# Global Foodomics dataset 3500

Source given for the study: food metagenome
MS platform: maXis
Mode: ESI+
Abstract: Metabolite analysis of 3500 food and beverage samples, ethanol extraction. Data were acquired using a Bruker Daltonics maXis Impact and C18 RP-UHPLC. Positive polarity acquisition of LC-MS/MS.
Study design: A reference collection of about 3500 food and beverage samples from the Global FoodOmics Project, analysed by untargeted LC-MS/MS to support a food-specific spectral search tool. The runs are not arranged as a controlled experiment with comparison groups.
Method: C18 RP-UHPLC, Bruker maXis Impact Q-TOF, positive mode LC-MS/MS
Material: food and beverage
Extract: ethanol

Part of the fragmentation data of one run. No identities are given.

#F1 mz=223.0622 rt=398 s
151.024 : 14.1
169.034 : 15.1
191.000 : 25.1
207.031 : 20.5
208.040 : 10.8
209.011 : 100.0
210.012 : 9.6
211.009 : 18.8

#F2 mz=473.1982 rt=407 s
81.071 : 3.9
95.085 : 3.9
107.087 : 5.5
135.115 : 6.3
190.962 : 3.6
263.239 : 5.4
306.278 : 26.8
337.209 : 3.5
337.274 : 100.0
455.184 : 3.4
473.195 : 11.6

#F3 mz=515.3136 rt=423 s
86.098 : 3.0
104.106 : 33.2
105.113 : 2.0
146.981 : 17.7
180.957 : 2.0
184.073 : 4.5
198.967 : 2.1
212.055 : 1.9
216.978 : 2.1
313.273 : 19.8
314.278 : 2.6
415.225 : 2.8
459.248 : 100.0
460.253 : 13.2
478.333 : 6.5
479.336 : 2.5
485.779 : 2.1
515.311 : 4.6

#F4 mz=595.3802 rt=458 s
541.336 : 3.0
595.383 : 100.0

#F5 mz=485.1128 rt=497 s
225.042 : 6.2
227.040 : 6.9
301.061 : 6.8
485.114 : 100.0

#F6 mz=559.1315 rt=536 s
223.065 : 2.4
224.060 : 3.3
225.059 : 7.5
226.040 : 3.3
227.040 : 2.1
228.036 : 2.2
285.005 : 3.0
287.010 : 5.3
299.062 : 4.2
300.068 : 2.3
301.059 : 5.3
301.213 : 2.9
355.067 : 2.9
356.075 : 4.6
357.069 : 12.0
358.065 : 1.9
373.096 : 3.0
559.133 : 100.0

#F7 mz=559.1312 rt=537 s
223.063 : 9.1
224.060 : 3.7
225.045 : 5.1
226.042 : 3.0
227.038 : 4.1
283.051 : 1.7
285.012 : 2.3
286.012 : 3.5
287.008 : 4.0
299.060 : 5.5
300.060 : 4.1
301.059 : 8.8
355.070 : 3.7
356.069 : 4.5
357.068 : 9.6
358.067 : 3.7
373.102 : 2.9
559.131 : 100.0

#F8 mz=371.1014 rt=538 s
73.048 : 9.7
135.079 : 16.8
167.055 : 14.9
169.036 : 13.7
191.141 : 32.3
192.146 : 7.5
267.000 : 21.0
268.981 : 26.3
281.052 : 14.4
283.029 : 17.1
284.967 : 9.0
285.009 : 100.0
286.010 : 39.3
287.008 : 20.1
299.064 : 39.8
300.059 : 15.5
301.060 : 12.7
303.019 : 9.3

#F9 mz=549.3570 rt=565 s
161.096 : 14.4
231.173 : 80.7
232.179 : 12.4
271.166 : 100.0
272.168 : 10.4
449.348 : 6.0
461.336 : 6.1
501.337 : 68.3
502.333 : 20.0
519.342 : 14.3
520.345 : 8.9
520.382 : 9.0
531.344 : 34.3
532.348 : 10.4
546.485 : 12.0
547.499 : 9.7
549.351 : 28.6

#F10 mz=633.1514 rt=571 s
223.065 : 7.3
224.063 : 3.9
225.059 : 4.4
285.009 : 3.8
286.011 : 2.8
287.004 : 3.5
299.061 : 8.6
300.062 : 4.3
301.060 : 5.7
302.060 : 2.2
355.070 : 8.7
356.072 : 7.5
357.068 : 12.8
358.070 : 3.4
361.025 : 3.6
373.096 : 3.7
431.083 : 2.2
633.150 : 100.0

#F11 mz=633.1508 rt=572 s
223.063 : 8.5
224.061 : 4.3
225.060 : 5.2
227.040 : 2.6
285.011 : 6.7
286.009 : 3.0
287.008 : 6.5
299.061 : 6.7
300.062 : 5.4
301.061 : 8.5
355.069 : 7.9
356.071 : 7.3
357.067 : 14.6
358.070 : 4.7
361.029 : 4.4
373.101 : 2.8
374.095 : 2.3
633.151 : 100.0

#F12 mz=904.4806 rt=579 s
284.994 : 2.9
289.985 : 3.4
303.987 : 6.7
305.980 : 100.0
306.980 : 15.5
307.983 : 4.5
600.516 : 2.8
760.486 : 2.7
805.558 : 2.7
902.478 : 3.4
904.478 : 45.6

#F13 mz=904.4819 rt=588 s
102.091 : 2.6
104.106 : 3.6
303.986 : 9.6
305.980 : 100.0
306.981 : 15.6
307.981 : 6.7
502.322 : 2.3
599.498 : 2.9
600.509 : 2.8
603.540 : 3.9
624.237 : 3.2
802.537 : 3.0
904.481 : 53.0

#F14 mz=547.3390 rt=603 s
269.080 : 1.8
269.151 : 100.0
270.155 : 17.2
271.167 : 3.0
287.161 : 1.5
545.404 : 1.6
547.339 : 4.4

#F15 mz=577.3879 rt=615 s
279.232 : 3.5
299.198 : 29.6
300.202 : 10.7
501.278 : 3.2
501.335 : 100.0
502.339 : 40.4
503.347 : 3.7
531.346 : 60.4
532.347 : 25.5
533.356 : 5.7
547.380 : 5.0
575.414 : 3.3
577.387 : 11.6

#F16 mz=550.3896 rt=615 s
161.093 : 26.1
231.173 : 99.4
232.175 : 27.2
282.280 : 18.0
299.064 : 15.9
550.390 : 100.0

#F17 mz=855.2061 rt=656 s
223.063 : 9.4
285.009 : 11.0
299.062 : 17.2
300.061 : 10.5
301.059 : 11.0
355.069 : 40.9
356.070 : 27.6
357.069 : 25.2
358.067 : 7.3
359.027 : 16.5
360.029 : 9.4
361.026 : 7.3
371.099 : 12.1
372.102 : 12.5
373.099 : 12.1
429.089 : 9.3
430.088 : 7.2
855.206 : 100.0

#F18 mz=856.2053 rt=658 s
223.065 : 15.2
224.069 : 8.2
283.020 : 37.9
299.060 : 31.2
300.067 : 15.1
301.057 : 12.9
355.071 : 29.6
356.071 : 24.6
357.069 : 37.3
358.069 : 15.4
359.032 : 13.0
360.027 : 14.0
361.029 : 12.1
371.102 : 7.9
372.101 : 12.7
429.089 : 8.5
575.507 : 8.8
856.213 : 100.0

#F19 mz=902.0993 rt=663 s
305.979 : 5.3
417.236 : 2.6
533.334 : 2.6
591.370 : 3.7
603.529 : 2.4
649.413 : 5.5
707.449 : 3.5
708.464 : 2.4
899.622 : 5.1
902.099 : 100.0

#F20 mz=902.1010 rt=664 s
305.979 : 4.0
475.289 : 3.6
533.322 : 2.2
591.367 : 2.6
649.409 : 3.4
650.419 : 2.6
823.543 : 2.3
900.141 : 2.9
902.101 : 100.0

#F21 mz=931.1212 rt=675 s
200.120 : 3.1
475.275 : 2.3
591.376 : 2.2
650.421 : 2.2
707.456 : 4.6
708.461 : 2.7
766.508 : 2.3
928.637 : 3.6
931.123 : 100.0

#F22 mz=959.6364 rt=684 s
157.120 : 3.0
175.132 : 3.1
200.119 : 3.3
475.288 : 2.6
533.338 : 2.3
591.356 : 2.3
707.461 : 3.2
957.168 : 5.1
959.638 : 100.0

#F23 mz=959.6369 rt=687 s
475.287 : 3.2
603.535 : 3.1
604.555 : 2.9
649.416 : 2.8
707.451 : 3.0
881.580 : 2.8
959.642 : 100.0

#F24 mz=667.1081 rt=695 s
622.031 : 3.9
651.435 : 3.8
651.767 : 3.4
667.107 : 100.0

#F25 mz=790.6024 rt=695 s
164.008 : 4.9
231.174 : 20.0
249.185 : 26.5
250.188 : 4.9
276.228 : 4.9
293.149 : 6.0
405.280 : 10.3
449.342 : 45.4
450.343 : 14.3
461.340 : 100.0
462.343 : 37.7
463.352 : 12.1
465.341 : 6.1
479.352 : 70.3
480.355 : 31.5
541.327 : 9.9
787.592 : 5.4
790.599 : 28.3

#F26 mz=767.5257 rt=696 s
271.168 : 4.0
501.336 : 52.3
502.335 : 18.9
503.338 : 4.5
519.342 : 30.4
520.341 : 11.1
521.355 : 3.7
627.536 : 2.7
639.499 : 2.9
640.504 : 3.0
749.494 : 2.6
750.509 : 4.0
764.521 : 2.9
767.525 : 100.0

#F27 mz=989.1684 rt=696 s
117.092 : 3.1
417.245 : 2.6
475.284 : 2.9
591.375 : 4.3
649.407 : 3.8
823.528 : 3.2
989.165 : 100.0

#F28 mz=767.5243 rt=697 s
271.167 : 7.5
463.356 : 4.7
501.337 : 48.5
502.337 : 21.2
519.345 : 31.4
520.346 : 10.5
627.538 : 6.5
639.495 : 4.2
749.506 : 4.7
765.499 : 4.1
767.525 : 100.0

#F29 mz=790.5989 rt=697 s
184.071 : 6.2
231.174 : 22.8
233.192 : 5.7
249.183 : 21.0
293.149 : 5.3
405.281 : 7.7
449.342 : 51.1
450.344 : 19.7
451.355 : 8.8
461.341 : 100.0
462.344 : 38.2
463.354 : 12.2
479.353 : 78.0
480.360 : 14.8
541.330 : 7.7
542.328 : 6.1
649.525 : 5.0
790.596 : 24.4

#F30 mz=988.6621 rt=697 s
417.248 : 3.4
707.458 : 3.7
765.498 : 6.0
986.194 : 3.3
986.686 : 7.5
988.661 : 100.0
